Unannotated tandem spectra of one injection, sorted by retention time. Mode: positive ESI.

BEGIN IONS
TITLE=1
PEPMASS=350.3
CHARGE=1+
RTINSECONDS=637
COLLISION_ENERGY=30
59.0 24
62.8 30
62.8 26
65.4 24
68.1 25
68.1 33
98.7 23
122.8 23
130.3 27
190.0 25
221.9 100
245.2 24
300.3 25
318.9 23
END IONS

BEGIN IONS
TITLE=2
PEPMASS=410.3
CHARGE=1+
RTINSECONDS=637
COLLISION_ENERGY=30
52.0 21
63.4 21
63.5 21
63.5 24
66.0 27
68.7 23
68.8 21
76.6 25
185.9 26
188.7 21
220.1 24
221.9 29
221.9 100
243.0 24
END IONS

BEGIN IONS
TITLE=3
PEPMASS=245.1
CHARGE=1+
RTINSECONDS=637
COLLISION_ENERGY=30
50.3 82
51.8 78
62.9 76
63.0 87
63.9 74
68.2 76
68.3 91
68.6 100
73.8 84
74.0 87
81.0 83
82.5 86
172.9 85
224.1 80
END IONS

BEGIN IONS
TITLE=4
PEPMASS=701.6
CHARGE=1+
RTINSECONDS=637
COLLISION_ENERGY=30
51.4 39
53.5 34
62.8 40
62.8 35
74.4 35
92.7 35
107.4 34
109.6 34
124.3 34
135.9 41
190.3 36
295.2 38
301.5 100
389.6 34
END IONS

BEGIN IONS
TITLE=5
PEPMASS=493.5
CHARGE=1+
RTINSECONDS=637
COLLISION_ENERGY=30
54.4 18
63.5 20
72.1 21
76.6 21
95.9 22
96.9 19
121.9 19
174.1 20
175.8 23
222.4 100
235.6 22
301.5 28
414.8 19
430.6 20
END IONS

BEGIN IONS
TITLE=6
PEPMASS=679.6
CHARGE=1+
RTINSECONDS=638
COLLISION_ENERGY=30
59.6 33
65.5 38
68.2 37
68.3 34
81.0 34
102.4 33
222.1 49
222.1 100
225.4 36
289.8 36
301.5 42
365.1 33
417.6 33
510.8 37
END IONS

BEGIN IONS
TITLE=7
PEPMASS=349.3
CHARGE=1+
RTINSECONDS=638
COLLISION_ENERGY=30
60.4 31
62.8 37
62.8 33
62.8 36
65.3 31
65.4 32
68.0 36
73.9 36
111.8 31
136.5 30
224.3 100
224.3 30
235.4 32
301.5 38
END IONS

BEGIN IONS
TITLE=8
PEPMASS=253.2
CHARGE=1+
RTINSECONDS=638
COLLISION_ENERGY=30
51.2 94
53.8 86
57.2 82
62.8 90
62.8 85
62.8 92
84.3 87
137.5 88
139.3 100
155.7 94
159.3 88
169.7 92
182.0 96
239.4 83
END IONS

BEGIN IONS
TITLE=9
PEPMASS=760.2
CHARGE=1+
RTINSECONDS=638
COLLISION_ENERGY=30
53.8 52
54.2 48
63.0 58
88.7 49
104.1 54
149.7 47
154.8 63
170.8 50
205.4 48
264.8 53
266.9 50
301.5 100
385.4 52
560.8 66
END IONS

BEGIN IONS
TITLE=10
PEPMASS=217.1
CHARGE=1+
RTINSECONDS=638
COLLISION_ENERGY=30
50.7 83
58.0 100
62.9 81
65.4 80
118.3 84
124.9 83
143.5 93
168.2 76
185.7 72
198.8 85
END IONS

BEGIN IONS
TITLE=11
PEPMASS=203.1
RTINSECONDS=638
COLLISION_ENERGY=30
57.2 75
70.7 82
74.1 73
83.9 85
84.5 79
89.2 80
92.5 89
110.9 87
115.3 97
123.6 95
129.7 78
162.3 85
181.0 78
196.8 100
END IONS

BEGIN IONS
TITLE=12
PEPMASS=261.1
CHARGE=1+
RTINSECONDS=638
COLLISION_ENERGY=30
51.7 52
58.2 51
65.3 57
65.3 52
68.0 52
70.8 64
77.1 53
79.5 56
82.0 52
92.6 53
157.1 51
169.8 52
225.6 56
225.6 100
END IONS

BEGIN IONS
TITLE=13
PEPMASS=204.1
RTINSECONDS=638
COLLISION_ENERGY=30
56.0 72
62.8 87
65.2 69
65.3 74
66.2 74
86.4 95
89.5 100
99.3 87
117.8 87
129.8 85
146.0 93
157.4 87
176.4 85
178.7 91
END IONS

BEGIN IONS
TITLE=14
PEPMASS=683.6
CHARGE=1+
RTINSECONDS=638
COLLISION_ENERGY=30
56.3 38
65.9 41
71.5 44
126.1 38
133.9 40
145.7 38
252.8 48
283.5 50
301.5 100
386.7 45
390.2 44
466.3 42
540.9 40
612.4 55
END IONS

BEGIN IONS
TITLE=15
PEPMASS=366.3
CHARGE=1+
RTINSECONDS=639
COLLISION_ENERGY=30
55.6 24
57.0 20
58.2 24
60.5 23
62.9 26
65.4 21
65.8 25
77.3 21
82.6 21
121.0 27
157.7 20
174.1 24
222.8 100
301.5 32
END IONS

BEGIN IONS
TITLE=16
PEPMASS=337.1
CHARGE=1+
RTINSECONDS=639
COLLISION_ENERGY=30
53.8 50
62.9 51
68.0 53
68.2 52
74.0 55
75.3 52
92.7 50
97.2 54
140.1 49
157.2 50
163.2 62
181.9 58
223.6 100
301.5 70
END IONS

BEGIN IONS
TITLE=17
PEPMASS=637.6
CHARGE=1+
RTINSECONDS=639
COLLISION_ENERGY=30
63.5 16
66.1 17
78.1 20
88.3 15
126.6 16
127.0 16
220.7 19
220.7 26
220.7 100
220.7 44
225.1 16
301.5 37
447.9 15
573.6 16
END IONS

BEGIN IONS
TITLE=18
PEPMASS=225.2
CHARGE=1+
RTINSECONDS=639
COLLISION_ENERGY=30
56.0 18
64.4 19
65.4 19
65.5 20
68.2 23
68.2 20
71.0 21
74.2 19
78.1 20
84.5 23
97.5 18
115.2 22
133.7 19
221.7 100
END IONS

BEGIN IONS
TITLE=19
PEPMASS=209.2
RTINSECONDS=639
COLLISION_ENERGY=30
62.3 80
65.3 92
68.1 100
68.1 77
68.1 79
68.1 87
70.9 83
76.8 85
83.1 79
104.8 81
108.6 88
121.7 75
184.0 84
207.1 80
END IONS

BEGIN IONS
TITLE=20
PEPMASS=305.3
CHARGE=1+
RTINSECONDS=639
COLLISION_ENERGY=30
50.3 30
68.0 39
68.1 33
70.9 40
77.4 33
84.4 36
89.0 35
118.0 33
134.0 30
160.4 31
168.6 32
222.0 33
223.8 100
297.0 33
END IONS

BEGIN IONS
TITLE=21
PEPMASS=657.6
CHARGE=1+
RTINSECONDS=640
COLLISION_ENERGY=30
68.1 36
68.1 34
77.8 30
133.4 36
139.0 30
161.2 33
208.6 31
222.9 100
248.5 34
272.2 32
301.5 38
347.3 36
475.5 32
648.8 32
END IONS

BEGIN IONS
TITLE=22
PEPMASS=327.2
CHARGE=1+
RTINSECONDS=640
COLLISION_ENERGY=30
56.0 28
63.0 26
88.6 30
98.6 26
104.7 27
122.0 26
123.0 26
166.8 29
193.8 26
196.8 29
218.5 26
221.4 100
221.4 55
301.5 52
END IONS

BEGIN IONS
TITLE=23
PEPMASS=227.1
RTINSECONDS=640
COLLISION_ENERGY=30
60.5 16
62.9 15
62.9 15
65.3 16
70.9 17
77.3 16
78.5 14
84.3 15
88.4 16
129.8 17
182.8 15
212.2 15
217.9 17
221.6 100
END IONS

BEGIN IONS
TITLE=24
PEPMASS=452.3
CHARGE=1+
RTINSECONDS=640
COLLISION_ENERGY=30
63.4 23
63.5 23
64.7 24
73.6 23
84.5 25
103.2 28
108.5 24
133.3 27
185.3 25
221.6 100
221.6 58
225.1 28
301.5 54
418.5 37
END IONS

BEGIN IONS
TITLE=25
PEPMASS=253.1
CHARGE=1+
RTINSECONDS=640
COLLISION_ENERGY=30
63.3 40
64.1 35
68.3 42
70.9 43
102.4 42
104.5 38
118.0 36
125.8 46
128.6 37
135.6 38
150.5 37
183.4 51
222.7 62
222.7 100
END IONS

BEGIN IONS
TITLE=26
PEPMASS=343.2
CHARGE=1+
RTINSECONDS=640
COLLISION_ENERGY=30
50.5 16
68.2 18
80.8 17
102.1 20
118.7 17
129.9 16
221.1 100
251.0 16
254.0 17
271.8 17
281.7 16
301.5 30
335.4 18
343.1 20
END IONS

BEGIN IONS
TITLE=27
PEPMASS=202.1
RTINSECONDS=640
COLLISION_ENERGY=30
59.8 84
60.7 81
62.8 79
65.3 93
65.3 85
65.8 76
78.6 80
89.3 100
114.7 76
134.2 82
164.2 88
168.2 85
176.7 78
194.4 85
END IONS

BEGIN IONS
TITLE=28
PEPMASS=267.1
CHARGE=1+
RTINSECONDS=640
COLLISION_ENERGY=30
50.4 16
63.4 16
63.5 15
84.5 16
88.3 15
92.6 15
103.0 18
131.1 21
141.5 18
176.5 20
202.6 16
220.9 100
END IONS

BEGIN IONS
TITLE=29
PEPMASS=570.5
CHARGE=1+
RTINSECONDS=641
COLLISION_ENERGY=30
53.3 45
59.3 52
62.0 43
76.7 42
77.0 43
96.9 43
102.3 45
105.0 42
109.5 44
163.6 45
176.0 42
225.3 100
277.8 42
334.5 49
END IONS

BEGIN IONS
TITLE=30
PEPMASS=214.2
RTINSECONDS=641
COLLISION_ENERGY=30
62.5 90
62.5 76
65.0 80
67.8 92
71.9 78
76.8 77
82.1 76
88.0 85
88.1 100
110.4 87
129.9 83
170.1 83
182.7 80
214.3 84
END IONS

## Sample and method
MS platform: Thermo Q Exactive HF-X Orbitrap
Preparation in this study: Plasma fractionated by FPLC (Superose 6); lipids extracted with MTBE/methanol/water with SPLASH internal standard; reversed-phase C30 LC-MS, Q Exactive HF-X, polarity switching, 200-1400 m/z.
Sample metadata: method: reversed phase C30, polarity switching; run type: pooled QC; sec fraction: QC Pool; material: Blood (plasma); sample source: Plasma VLDL Fraction
Data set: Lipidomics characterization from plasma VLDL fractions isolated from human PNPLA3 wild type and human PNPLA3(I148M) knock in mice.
